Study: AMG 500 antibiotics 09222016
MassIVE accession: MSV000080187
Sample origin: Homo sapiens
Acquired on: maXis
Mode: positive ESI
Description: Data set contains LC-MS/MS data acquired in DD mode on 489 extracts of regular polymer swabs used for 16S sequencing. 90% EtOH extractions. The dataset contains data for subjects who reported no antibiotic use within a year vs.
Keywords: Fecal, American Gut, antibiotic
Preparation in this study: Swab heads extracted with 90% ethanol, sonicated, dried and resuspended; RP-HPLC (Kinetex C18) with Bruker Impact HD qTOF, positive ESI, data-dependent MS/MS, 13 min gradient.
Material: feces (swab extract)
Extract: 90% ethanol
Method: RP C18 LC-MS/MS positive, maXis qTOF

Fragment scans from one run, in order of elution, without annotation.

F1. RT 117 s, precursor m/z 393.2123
Very strong: 393.208 | Medium: 227.041 / 286.067 / 331.063 / 347.191 / 365.202 | Weak: 166.040 / 225.812 / 331.193 / 343.966

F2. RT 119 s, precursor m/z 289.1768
Very strong: 289.177 | Medium: 95.085 / 113.060 / 128.105 / 133.979 / 141.065 / 188.075 / 204.103 / 229.107 / 245.151

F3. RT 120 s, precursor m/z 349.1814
Very strong: 349.183 | Medium: 138.092 / 223.099 / 227.141 / 235.147 / 238.914 / 267.060 / 285.128 / 322.905 / 327.168

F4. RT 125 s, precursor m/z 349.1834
Very strong: 349.189 | Medium: 132.996 / 142.086 / 210.136 / 303.190 / 347.173 | Weak: 167.069 / 215.043 / 326.021 / 347.088

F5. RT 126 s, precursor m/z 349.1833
Very strong: 349.185 | Medium: 139.077 / 160.077 / 165.025 / 170.062 / 180.083 / 230.084 / 317.005 / 327.077 / 347.121

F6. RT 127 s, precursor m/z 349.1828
Very strong: 349.185 | Medium: 347.169 | Weak: 91.055 / 179.126 / 208.066 / 225.082 / 251.076 / 286.131 / 329.096 / 347.223

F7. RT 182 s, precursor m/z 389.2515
Very strong: 389.250 | Medium: 387.234 | Weak: 155.092 / 205.131 / 206.136 / 207.134 / 371.226 / 373.233 / 373.270 / 387.146

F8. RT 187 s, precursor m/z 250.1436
Very strong: 120.079 / 166.085 | Medium: 85.064 / 86.095 / 132.100 / 204.139 / 250.141 | Weak: 91.052 / 167.087 / 212.116

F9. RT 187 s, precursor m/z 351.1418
Very strong: 351.145 | Strong: 349.195 | Medium: 91.050 / 121.104 / 135.111 / 205.160 / 240.132 / 249.114 / 291.117 / 295.217

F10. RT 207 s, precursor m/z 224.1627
Very strong: 224.164 | Medium: 89.058 / 99.029 / 117.976 / 123.077 / 133.013 / 143.087 / 144.092 / 151.913 / 207.034

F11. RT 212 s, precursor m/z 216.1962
Very strong: 174.184 / 216.197 | Medium: 198.190 | Weak: 81.068 / 85.100 / 96.088 / 143.154 / 156.177 / 159.016 / 175.188

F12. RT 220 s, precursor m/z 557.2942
Very strong: 557.293 | Medium: 131.071 | Weak: 117.090 / 126.093 / 147.115 / 166.094 / 554.283 / 555.256 / 555.355 / 555.434

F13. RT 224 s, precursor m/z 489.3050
Very strong: 489.305 | Medium: 173.131 / 177.120 / 247.173 / 249.052 / 332.208 / 389.291 / 444.353 / 487.262 / 487.293

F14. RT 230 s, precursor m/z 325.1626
Very strong: 325.164 | Medium: 263.163 / 265.144 / 323.181 | Weak: 121.103 / 123.116 / 139.119 / 244.893 / 263.134 / 323.277

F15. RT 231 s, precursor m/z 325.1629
Very strong: 323.181 / 325.165 | Strong: 263.163 | Medium: 81.072 / 123.118 / 265.141 | Weak: 203.140 / 285.277 / 323.221 / 323.267

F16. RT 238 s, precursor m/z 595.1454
Very strong: 149.024 / 193.050 | Strong: 237.075 / 385.093 | Medium: 194.053 / 386.092 / 429.117 / 577.139 / 578.135 | Weak: 359.076

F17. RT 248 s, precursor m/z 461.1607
Very strong: 391.148 / 409.155 | Strong: 137.059 / 291.103 / 414.162 | Medium: 161.060 / 277.006 / 295.019 / 323.126 / 373.141

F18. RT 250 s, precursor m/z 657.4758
Very strong: 117.091 / 175.133 | Medium: 654.289 / 655.287 / 655.327 | Weak: 133.102 / 176.138 / 233.173 / 475.269 / 657.478

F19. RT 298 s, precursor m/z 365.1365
Very strong: 365.138 | Weak: 143.082 / 151.075 / 165.093 / 181.098 / 183.117 / 207.139 / 211.149 / 283.241 / 347.260

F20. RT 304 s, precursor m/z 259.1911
Very strong: 129.054 | Strong: 147.065 | Medium: 101.059 / 111.045 / 185.113 / 240.232 | Weak: 83.044 / 166.088 / 203.131 / 230.245

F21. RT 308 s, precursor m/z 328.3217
Very strong: 310.313 | Strong: 328.323 | Medium: 109.099 / 311.316 | Weak: 79.053 / 95.087 / 171.016 / 280.299 / 281.305 / 292.302

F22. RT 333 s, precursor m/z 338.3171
Very strong: 268.300 / 338.318 | Medium: 269.302 | Weak: 97.101 / 107.086 / 121.100 / 336.302

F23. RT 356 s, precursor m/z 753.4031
Very strong: 751.519 / 753.403 | Medium: 751.427 | Weak: 133.086 / 453.299 / 513.322 / 573.340 / 574.345 / 633.361 / 693.382

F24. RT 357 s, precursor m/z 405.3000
Very strong: 151.076 | Medium: 123.081 / 191.110 | Weak: 95.083 / 152.080 / 205.122 / 267.232 / 387.286 / 388.287 / 405.298

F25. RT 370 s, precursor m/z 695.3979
Very strong: 695.398 | Strong: 552.535 | Medium: 515.335 / 553.536 / 693.417 | Weak: 89.060 / 455.315 / 575.354 / 635.378 / 692.463

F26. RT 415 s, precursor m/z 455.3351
Very strong: 455.334 | Weak: 98.983

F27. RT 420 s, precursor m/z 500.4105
Very strong: 454.405 / 500.410 | Medium: 309.279 / 455.409 | Weak: 456.418

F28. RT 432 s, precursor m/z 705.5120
Very strong: 705.511 | Medium: 566.550 | Weak: 121.066 / 184.073 / 280.299 / 322.314 / 340.321 / 548.542 / 567.557 / 703.459

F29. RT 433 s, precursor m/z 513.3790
Very strong: 513.377 | Strong: 142.026 | Weak: 143.029 / 470.438

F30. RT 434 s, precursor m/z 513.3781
Very strong: 513.376 | Strong: 142.026 | Weak: 143.030 / 470.433 / 510.433

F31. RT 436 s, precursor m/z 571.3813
Very strong: 571.382 | Weak: 89.059 / 133.086 / 177.112 / 311.295 / 312.301 / 551.449 / 568.542 / 569.402 / 569.480

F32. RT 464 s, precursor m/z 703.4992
Very strong: 703.498 | Strong: 701.446 | Medium: 629.420 | Weak: 264.270 / 306.275 / 311.292 / 312.298 / 522.483 / 630.425 / 684.545

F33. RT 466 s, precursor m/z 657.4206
Very strong: 657.420 | Strong: 311.296 | Medium: 312.296 / 585.399 | Weak: 89.061 / 319.136 / 586.398 / 654.523 / 655.458 / 655.534

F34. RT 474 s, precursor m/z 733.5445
Very strong: 733.545 | Strong: 731.493 | Weak: 89.059 / 133.084 / 173.130 / 177.106 / 311.292 / 613.441 / 730.600 / 731.360

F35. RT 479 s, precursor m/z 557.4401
Very strong: 557.440 | Medium: 555.388 | Weak: 95.085

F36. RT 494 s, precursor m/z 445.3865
Very strong: 339.325 | Medium: 139.075 / 340.328 | Weak: 83.085 / 85.100 / 93.068 / 121.066 / 165.091 / 427.357 / 443.326

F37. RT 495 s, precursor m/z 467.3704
Very strong: 467.370 | Weak: 109.104 / 136.075 / 234.004 / 236.234 / 322.249 / 345.359 / 429.366 / 448.328 / 464.435

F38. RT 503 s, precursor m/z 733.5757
Very strong: 357.279 | Strong: 359.294 | Medium: 358.283 / 731.563 | Weak: 135.118 / 149.133 / 195.136 / 339.268 / 360.296 / 715.567

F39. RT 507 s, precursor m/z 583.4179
Very strong: 264.269 / 583.420 | Strong: 562.518 | Medium: 205.157 / 252.271 / 265.273 / 282.280 / 563.519 / 580.425 | Weak: 145.102

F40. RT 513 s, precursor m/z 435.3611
Very strong: 98.983 | Medium: 116.993 / 433.352 | Weak: 85.099 / 95.088 / 311.296

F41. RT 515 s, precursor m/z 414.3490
Very strong: 151.076 / 414.350 | Medium: 109.103 / 152.082 / 177.091 / 191.107 / 412.369 | Weak: 95.086 / 240.229 / 412.322

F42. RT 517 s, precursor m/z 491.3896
Very strong: 491.386 | Medium: 473.383 | Weak: 95.085 / 107.047 / 119.086 / 121.098 / 135.120 / 161.131 / 169.106 / 474.378

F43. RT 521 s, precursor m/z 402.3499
Very strong: 402.348 | Strong: 137.059 | Medium: 136.052 / 138.066 / 177.092 | Weak: 109.067 / 109.100 / 149.091 / 150.068 / 400.365

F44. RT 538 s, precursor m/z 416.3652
Very strong: 151.075 / 416.365 | Medium: 150.067 / 152.081 / 191.107 | Weak: 122.072 / 123.079 / 177.090 / 205.122

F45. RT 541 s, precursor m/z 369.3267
Very strong: 369.326 | Strong: 187.123 | Medium: 171.090 / 186.116 / 199.122 / 200.130 | Weak: 174.110 / 188.125 / 213.139 / 354.305

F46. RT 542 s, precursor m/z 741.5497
Very strong: 741.550 | Weak: 156.103 / 199.162 / 256.246 / 271.235 / 283.262 / 306.284 / 307.288 / 485.313 / 739.592

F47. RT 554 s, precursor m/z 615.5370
Very strong: 615.535 | Medium: 91.053 / 121.103 / 131.085 / 133.099 / 523.448 / 569.496 / 613.519 | Weak: 123.080 / 125.100

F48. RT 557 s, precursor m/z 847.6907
Very strong: 283.264 | Medium: 255.231 / 284.267 / 311.294 | Weak: 98.984 / 256.232 / 312.304 / 411.365

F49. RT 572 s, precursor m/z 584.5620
Very strong: 298.311 / 566.551 / 584.566 | Strong: 280.301 / 524.503 | Medium: 85.102 / 548.542 / 567.557 | Weak: 97.103 / 268.262

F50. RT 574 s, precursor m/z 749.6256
Very strong: 749.626 | Weak: 107.085 / 159.117 / 165.164 / 311.291 / 416.317 / 721.957 / 746.022 / 746.549 / 747.523

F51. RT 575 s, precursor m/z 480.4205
Very strong: 98.983 | Medium: 116.996 / 123.115 | Weak: 100.988 / 131.000 / 299.270 / 360.293 / 387.320 / 438.816 / 463.390

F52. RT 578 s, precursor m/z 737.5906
Very strong: 737.591 | Weak: 163.042 / 283.265 / 284.270 / 304.049 / 691.541 / 702.157 / 735.459 / 735.496 / 735.610

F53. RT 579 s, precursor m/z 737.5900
Very strong: 737.589 | Weak: 138.136 / 283.264 / 448.802 / 499.464 / 634.566 / 640.528 / 733.625 / 735.456 / 735.600

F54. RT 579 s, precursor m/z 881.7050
Very strong: 881.708 | Weak: 269.245 / 283.271 / 297.288 / 311.294 / 312.303 / 597.425 / 786.479 / 877.760 / 879.664

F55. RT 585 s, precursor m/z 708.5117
Very strong: 495.267 / 663.454 | Strong: 439.203 / 664.457 | Medium: 327.080 / 383.144 / 496.273 / 551.328 / 607.391 / 665.470

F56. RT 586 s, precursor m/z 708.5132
Very strong: 663.458 | Strong: 439.207 / 495.272 / 664.461 | Medium: 327.084 / 383.140 / 440.218 / 551.330 / 607.395 / 665.464

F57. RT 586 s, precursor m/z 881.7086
Very strong: 881.709 | Weak: 283.269 / 311.295 / 312.298 / 313.300 / 444.384 / 460.173 / 692.742 / 877.762 / 878.754

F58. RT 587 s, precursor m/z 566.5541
Very strong: 548.542 | Strong: 284.295 / 549.546 / 566.546 | Medium: 83.084 / 97.099 / 266.290 / 282.275 / 285.296 / 302.308

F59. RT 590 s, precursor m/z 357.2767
Very strong: 357.278 | Strong: 95.084 | Medium: 107.091 / 149.130 / 175.151 / 217.192 / 261.195 / 263.103 / 321.253 / 355.242

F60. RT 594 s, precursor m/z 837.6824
Very strong: 837.683 | Strong: 255.232 / 283.264 | Weak: 227.203 / 256.234 / 284.267 / 297.276 / 311.297 / 312.298 / 834.697

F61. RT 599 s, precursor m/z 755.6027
Very strong: 755.601 | Medium: 753.596 | Weak: 87.043 / 283.262 / 284.268 / 416.320 / 751.590 / 751.643 / 752.651 / 753.497

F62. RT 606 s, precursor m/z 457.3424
Very strong: 457.338 | Weak: 98.983 / 127.150 / 147.116 / 188.923 / 209.870 / 246.954 / 249.808 / 297.178 / 443.766

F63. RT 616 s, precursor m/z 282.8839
Very strong: 226.893 / 259.897 / 282.880 | Strong: 208.882 / 210.895 / 211.943 / 258.084 | Medium: 89.058 / 228.873 / 258.035

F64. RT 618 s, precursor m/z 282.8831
Very strong: 259.897 / 282.884 | Medium: 131.974 / 190.872 / 208.886 / 226.894 / 231.902 / 236.879 / 249.917 / 254.888

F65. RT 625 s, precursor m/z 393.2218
Very strong: 347.189 | Strong: 365.201 | Medium: 94.062 / 156.994 / 282.836 / 282.886 / 330.181 / 336.801 / 348.184 / 370.206

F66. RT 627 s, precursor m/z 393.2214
Very strong: 347.189 | Strong: 329.178 | Medium: 149.021 / 150.026 / 226.892 / 254.891 / 255.892 / 307.145 / 327.163 / 345.168

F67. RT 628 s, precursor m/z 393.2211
Very strong: 347.187 | Strong: 307.136 / 329.176 / 365.196 | Medium: 100.943 / 325.145 / 327.165 / 344.188 / 348.196 / 348.875

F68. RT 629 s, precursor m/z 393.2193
Very strong: 347.189 | Strong: 328.166 / 329.182 | Medium: 226.893 / 254.893 / 325.151 / 327.166 / 348.186 / 348.879 / 365.198

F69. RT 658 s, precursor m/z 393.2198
Very strong: 347.192 | Strong: 149.020 / 329.177 / 365.191 | Medium: 98.976 / 151.002 / 158.976 / 182.884 / 183.013 / 242.901

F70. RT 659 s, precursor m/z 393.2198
Very strong: 347.189 | Strong: 149.025 / 327.168 / 329.180 / 348.193 / 365.200 | Medium: 151.001 / 224.902 / 324.020 / 378.368

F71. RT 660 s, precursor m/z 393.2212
Very strong: 329.180 / 347.186 | Medium: 91.050 / 121.084 / 154.856 / 208.885 / 243.069 / 307.130 / 309.150 / 365.194

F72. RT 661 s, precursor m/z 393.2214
Very strong: 347.188 | Strong: 327.162 / 329.180 | Medium: 149.025 / 225.029 / 277.111 / 325.146 / 349.202 / 365.195 / 370.205

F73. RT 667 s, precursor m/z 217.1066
Very strong: 217.109 | Medium: 120.081 / 122.987 / 157.084 / 168.935 / 187.999 / 192.942 / 203.933 | Weak: 155.086 / 193.961

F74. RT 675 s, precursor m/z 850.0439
Very strong: 807.999 | Medium: 245.939 / 675.974 / 808.996 / 850.039 | Weak: 177.092 / 329.982 / 551.065 / 558.225 / 612.299

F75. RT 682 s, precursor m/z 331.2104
Very strong: 331.209 | Strong: 329.186 | Medium: 81.074 / 124.094 / 178.998 / 187.151 / 210.904 / 227.196 / 255.227 / 288.284

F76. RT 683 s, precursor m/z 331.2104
Very strong: 331.211 | Strong: 329.196 | Medium: 95.083 / 136.116 / 150.147 / 154.062 / 202.106 / 218.049 / 262.909 / 263.865

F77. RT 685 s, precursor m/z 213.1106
Very strong: 213.111 | Medium: 131.934 / 149.938 / 165.984 / 172.943 | Weak: 135.116 / 151.115

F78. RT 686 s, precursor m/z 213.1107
Very strong: 213.109 | Medium: 110.845 / 135.113 / 149.940 / 151.145 / 190.961 | Weak: 106.979 / 125.963 / 165.128

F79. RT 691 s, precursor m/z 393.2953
Very strong: 393.297 | Strong: 149.020 | Medium: 88.035 / 120.024 / 133.981 / 152.976 / 229.062 / 231.195 / 370.072 / 391.201

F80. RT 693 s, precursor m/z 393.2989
Very strong: 393.294 | Medium: 145.026 / 149.024 / 165.090 / 189.021 / 199.144 / 231.035 / 347.956 / 372.228 / 375.329

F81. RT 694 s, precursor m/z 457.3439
Very strong: 457.339 | Medium: 97.099 / 143.147 / 155.008 / 314.280 / 351.193 / 455.273 | Weak: 99.986 / 357.660 / 435.821

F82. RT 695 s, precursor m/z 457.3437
Very strong: 457.347 | Medium: 99.122 / 109.068 / 255.977 / 272.200 / 285.223 / 289.161 / 315.297 / 370.134 / 430.917

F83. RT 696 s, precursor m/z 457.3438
Very strong: 457.339 | Weak: 98.987 / 109.108 / 155.010 / 173.020 / 229.058 / 285.238 / 289.150 / 454.736 / 455.379

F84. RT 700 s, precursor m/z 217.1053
Very strong: 217.107 | Medium: 108.085 / 155.073 / 201.100 | Weak: 123.080

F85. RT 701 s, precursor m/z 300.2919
Very strong: 282.278 | Medium: 265.266 / 283.291 | Weak: 89.055 / 97.107 / 111.117 / 156.074 / 201.186 / 268.944 / 275.255

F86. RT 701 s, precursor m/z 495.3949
Very strong: 98.983 | Medium: 116.994 / 457.349 | Weak: 83.078 / 161.129 / 207.144 / 213.167 / 220.115 / 267.176 / 310.874

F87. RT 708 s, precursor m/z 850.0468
Very strong: 98.983 / 808.002 | Medium: 156.100 / 245.937 / 311.295 / 435.359 / 436.356 / 656.000 / 675.974 / 809.006

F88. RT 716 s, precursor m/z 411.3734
Very strong: 187.125 / 411.374 | Medium: 186.116 / 188.128 | Weak: 172.102 / 173.105 / 199.120 / 200.134 / 213.149 / 409.247

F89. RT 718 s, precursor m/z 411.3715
Very strong: 187.124 / 411.373 | Medium: 186.114 | Weak: 149.132 / 151.182 / 172.099 / 188.131 / 199.128 / 200.132 / 213.137

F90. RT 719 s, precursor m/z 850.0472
Very strong: 98.984 / 808.012 | Strong: 267.170 / 435.360 | Medium: 248.916 / 311.293 / 411.374 / 655.962 / 675.974 | Weak: 543.962

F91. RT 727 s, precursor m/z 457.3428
Very strong: 457.341 | Weak: 115.964 / 159.118 / 161.130 / 173.022 / 173.136 / 227.064 / 289.149 / 357.159 / 359.213

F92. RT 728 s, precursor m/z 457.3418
Very strong: 457.342 | Weak: 100.989 / 107.084 / 195.173 / 289.149 / 307.168 / 387.331 / 413.809 / 455.282 / 455.414

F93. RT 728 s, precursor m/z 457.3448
Very strong: 457.342 | Weak: 83.086 / 98.983 / 205.192 / 229.049 / 289.155 / 377.837 / 446.840 / 455.187 / 455.329

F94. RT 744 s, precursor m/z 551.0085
Very strong: 133.970 / 527.995 / 536.996 | Strong: 95.010 / 115.963 / 471.988 / 480.991 / 497.482 / 528.985 | Medium: 526.988

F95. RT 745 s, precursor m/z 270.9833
Very strong: 247.966 | Strong: 115.962 / 229.962 | Medium: 97.010 / 132.992 / 152.984 / 223.014 / 229.009 / 246.992 / 249.005

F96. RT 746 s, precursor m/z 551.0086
Very strong: 115.963 / 536.995 | Strong: 117.960 / 133.971 / 471.988 / 480.996 / 527.989 / 528.987 / 537.508 | Medium: 537.991

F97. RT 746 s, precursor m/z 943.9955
Very strong: 943.985 | Medium: 137.059 / 334.889 / 428.414 / 663.016 / 699.935 / 736.831 / 742.350 / 745.181 / 835.204

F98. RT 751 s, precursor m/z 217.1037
Very strong: 217.105 | Medium: 133.934 / 133.978 / 166.991 / 182.840 | Weak: 113.963 / 116.062 / 116.971 / 146.083 / 202.869

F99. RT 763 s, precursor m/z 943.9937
Very strong: 943.995 | Medium: 306.810 / 446.933 / 604.818 / 758.373 | Weak: 202.896 / 547.264 / 754.793 / 787.757 / 861.892
